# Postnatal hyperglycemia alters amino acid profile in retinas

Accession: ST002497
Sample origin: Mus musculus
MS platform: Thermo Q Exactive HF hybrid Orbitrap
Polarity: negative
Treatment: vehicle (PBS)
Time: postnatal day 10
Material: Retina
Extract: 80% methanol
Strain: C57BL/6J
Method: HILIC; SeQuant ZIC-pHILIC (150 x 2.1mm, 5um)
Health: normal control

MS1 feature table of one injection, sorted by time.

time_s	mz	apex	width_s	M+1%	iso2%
903	163.062	3.2e4	14	-	-
903	332.951	2.2e4	14	-	-
903	217.015	1.9e4	18	-	-
903	447.959	1.7e4	8	-	-
905	273.942	2.7e4	18	-	-
905	95.005	1.7e4	18	-	-
906	260.883	2.0e4	110	-	-
906	133.051	1.9e4	8	-	-
907	213.001	1.5e5	32	6	-
907	87.008	7.1e4	12	-	-
907	310.978	4.7e4	27	9	-
907	93.018	4.4e4	18	-	-
907	212.988	2.7e4	18	-	-
907	230.999	2.5e4	24	-	-
907	274.976	1.7e4	43	-	-
910	234.983	5.2e4	44	-	-
910	205.035	4.5e4	18	-	-
910	332.960	3.1e4	25	-	-
910	91.029	2.6e4	4	-	-
910	171.067	2.2e4	11	-	-
910	91.005	1.8e4	18	-	-
910	157.051	1.7e4	14	-	-
910	130.040	1.6e4	14	-	-
912	604.070	5.3e4	15	16	-
913	191.066	1.4e5	25	6	-
913	216.928	5.5e4	95	-	-
914	94.997	2.0e4	14	-	-
917	87.008	6.5e4	62	-	-
918	191.065	6.9e4	5	15	-
918	230.529	6.4e4	14	14	-
920	191.068	9.1e4	11	11	-
920	462.067	5.0e4	14	18	-
920	194.945	3.8e4	77	-	-
922	176.935	1.7e4	58	-	-
924	174.946	8.5e4	112	-	-
924	404.131	5.9e4	14	15	-
924	740.189	5.0e4	14	28	9
924	369.590	4.9e4	14	37	-
924	304.078	2.4e4	14	-	-
924	368.999	1.8e4	47	-	-
925	118.950	4.5e4	113	-	-
925	152.926	1.8e4	112	-	-
927	190.970	9.8e4	14	-	-
927	196.928	3.0e4	27	-	-
931	180.951	3.1e4	113	-	-
931	260.892	3.0e4	100	-	-
934	190.972	7.2e4	11	-	-
934	191.068	7.1e4	7	-	-
934	154.965	3.2e4	15	-	-
934	238.910	3.1e4	102	-	-
934	94.997	2.0e4	7	-	-
935	216.909	1.7e4	32	-	-
936	117.018	9.6e4	15	-	-
936	422.088	4.4e4	12	22	-
936	94.962	2.4e4	32	-	-
938	107.035	6.3e4	10	-	-
938	136.961	4.0e4	112	-	-
938	93.018	3.9e4	11	-	-
938	91.029	1.6e4	13	-	-
939	191.066	7.0e4	11	-	-
939	161.008	2.7e4	14	-	-
939	163.062	1.7e4	12	-	-
946	96.976	7.1e4	36	-	-
946	191.067	4.4e4	13	-	-
946	154.061	3.4e4	105	-	-
946	165.040	3.0e4	119	-	-
946	94.997	2.1e4	10	-	-
947	304.061	6.6e4	14	10	-
947	98.966	2.3e4	15	-	-
949	196.928	3.0e4	40	-	-
949	94.963	2.5e4	24	-	-
950	252.924	1.9e4	79	-	-
952	147.029	7.0e4	115	-	-
952	114.935	5.7e4	97	-	-
956	91.039	1.6e4	17	-	-
957	98.966	2.2e4	25	-	-
959	175.024	3.7e4	85	-	-
959	521.984	3.2e4	42	-	-
960	248.023	1.2e5	17	9	4
961	204.033	2.9e4	22	-	-
963	579.028	1.6e5	15	17	5
963	93.018	4.3e4	35	-	-
963	116.982	3.9e4	31	-	-
964	601.010	2.6e4	15	-	-
964	622.992	1.9e4	14	15	-
966	106.040	4.4e4	7	-	-
970	201.135	7.3e4	22	-	-
970	242.872	5.0e4	14	-	-
971	160.892	2.0e4	14	-	-
973	240.870	1.3e5	15	-	-
973	238.870	9.7e4	14	-	-
973	237.871	9.0e4	14	-	-
973	234.872	7.6e4	15	-	-
973	239.871	5.1e4	14	-	-
973	236.870	4.7e4	15	-	-
973	162.892	2.6e4	12	-	-
973	156.894	1.7e4	12	-	-
975	94.963	2.6e4	14	-	-
978	94.997	1.9e4	12	-	-
979	98.966	2.0e4	6	-	-
981	124.006	1.1e5	97	-	-
981	254.015	2.7e4	74	-	-
982	224.915	8.5e4	100	-	-
982	170.996	2.0e4	71	-	-
985	158.943	1.3e5	107	-	-
985	96.976	7.8e4	64	-	-
985	94.996	2.8e4	36	-	-
985	194.939	2.1e4	82	-	-
986	328.046	1.8e4	15	-	-
988	93.018	4.4e4	11	-	-
988	264.908	4.3e4	75	-	-
988	192.919	2.3e4	92	-	-
988	246.929	1.7e4	79	-	-
990	173.957	5.1e4	67	-	-
992	235.953	9.2e4	69	-	-
992	122.966	7.1e4	107	-	-
992	174.954	3.4e4	65	-	-
992	140.977	2.3e4	78	-	-
992	330.880	1.5e4	69	-	-
993	232.924	4.9e4	44	-	-
993	222.914	3.7e4	78	-	-
993	206.949	2.5e4	67	-	-
995	228.931	1.0e5	78	-	-
995	134.972	2.4e4	90	-	-
995	236.921	2.3e4	100	-	-
996	166.956	5.2e4	111	-	-
996	93.018	4.0e4	7	-	-
997	188.939	9.1e4	90	-	-
997	184.967	7.4e4	92	-	-
997	196.928	3.0e4	40	-	-
997	140.964	2.7e4	100	-	-
997	98.966	2.1e4	21	-	-
997	146.965	2.1e4	28	-	-
997	91.039	1.6e4	33	-	-
999	154.946	6.5e4	48	-	-
999	262.907	2.2e4	54	-	-
999	204.913	1.7e4	86	-	-
1000	313.931	2.3e4	48	-	-
1002	80.011	5.0e4	238	-	-
1002	93.018	3.2e4	6	-	-
1002	180.957	3.1e4	72	16	-
1002	94.996	2.4e4	8	-	-
1002	334.896	2.1e4	42	-	-
1002	176.941	1.8e4	97	-	-
1003	156.942	6.2e4	101	-	-
1003	106.040	6.1e4	6	-	-
1003	294.903	3.0e4	69	-	-
1003	107.035	1.9e4	10	-	-
1004	208.934	2.1e4	67	-	-
1009	194.905	1.2e5	33	-	-
1009	195.905	1.7e4	26	-	-
1010	93.018	4.3e4	8	-	-
1011	462.003	4.4e4	14	-	-
1011	483.985	3.0e4	11	-	-
1011	407.990	2.3e4	10	-	-
1013	160.028	6.1e4	6	-	-
1013	461.993	2.0e4	10	-	-
1015	440.021	6.2e4	26	15	-
1015	98.966	2.6e4	21	-	-
1015	91.005	1.7e4	22	-	-
1017	93.018	5.4e4	23	-	-
1017	190.972	3.2e4	7	-	-
1017	342.032	2.8e4	20	-	-
1017	249.145	2.8e4	19	-	-
1017	358.017	1.9e4	22	-	-
1019	137.531	6.9e4	12	-	-
1019	191.066	3.7e4	26	-	-
1019	302.147	3.2e4	15	-	-
1019	92.024	3.1e4	130	-	-
1019	91.039	2.0e4	14	-	-
1019	222.862	1.7e4	16	-	-
1020	128.526	1.4e5	11	-	-
1020	172.061	1.3e5	14	9	-
1020	196.061	9.7e4	15	-	-
1020	685.097	8.1e4	18	31	-
1020	424.036	6.8e4	16	14	-
1020	358.009	4.9e4	19	-	-
1020	512.089	4.4e4	14	23	-
1020	258.062	2.9e4	14	-	-
1020	362.018	2.7e4	15	-	-
1020	150.521	2.3e4	15	-	-
1020	984.185	2.0e4	12	-	-
1021	146.045	1.4e5	14	5	-
1021	284.041	9.3e4	15	14	-
1021	380.029	5.8e4	15	-	-
1021	398.039	4.6e4	16	-	-
1021	173.008	4.3e4	26	-	-
1021	502.013	4.0e4	18	11	-
1021	213.064	2.5e4	14	-	-
1021	128.071	2.0e4	18	-	-
1021	441.985	2.0e4	15	-	-
1021	423.039	1.9e4	15	-	-
1021	761.092	1.9e4	16	27	-
1021	129.028	1.7e4	11	-	-
1021	107.521	1.6e4	14	-	-
1023	128.034	7.9e4	20	9	-
1023	114.935	7.0e4	61	-	-
1023	240.054	3.7e4	9	19	27
1023	106.040	3.0e4	6	-	-
1023	122.992	1.9e4	32	-	-
